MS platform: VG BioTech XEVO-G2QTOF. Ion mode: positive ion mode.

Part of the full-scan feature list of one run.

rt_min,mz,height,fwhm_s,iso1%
1.69,309.100,1.3e2,2,-
1.69,158.002,5.1e2,2,-
1.69,135.944,2.1e2,2,-
1.69,187.003,1.4e2,1,-
1.70,182.984,1.7e2,2,-
1.70,524.052,1.4e2,2,-
1.70,111.006,2.3e2,2,-
1.70,174.076,1.8e2,1,-
1.70,188.090,2.4e2,2,-
1.70,113.964,2.1e2,3,-
1.70,335.943,1.9e2,3,-
1.70,140.997,1.7e2,3,-
1.70,116.072,1.5e2,1,-
1.70,206.152,1.4e2,3,-
1.70,181.048,1.5e2,2,-
1.71,428.043,1.6e2,1,-
1.71,114.055,1.5e2,1,-
1.71,189.042,1.5e2,1,-
1.71,96.962,2.1e2,1,-
1.72,381.086,1.7e2,2,-
1.72,344.087,1.5e2,2,-
1.72,291.952,1.3e2,2,-
1.72,229.155,2.3e2,2,-
1.72,277.025,1.8e2,2,-
1.72,332.132,1.7e2,1,-
1.73,143.035,2.6e2,2,-
1.73,277.038,2.4e2,3,-
1.73,172.056,1.5e2,2,-
1.73,381.078,2.6e2,4,-
1.73,230.022,1.4e2,7,-
1.73,319.985,1.4e2,2,-
1.73,113.959,1.3e2,8,-
1.74,332.139,4.9e2,3,-
1.74,123.044,1.9e2,4,-
1.74,309.098,1.8e2,4,-
1.74,98.983,1.7e2,4,-
1.75,142.122,2.7e2,4,-
1.75,179.052,2.3e2,4,-
1.75,166.085,1.4e2,4,-
1.75,277.070,4.3e2,4,-
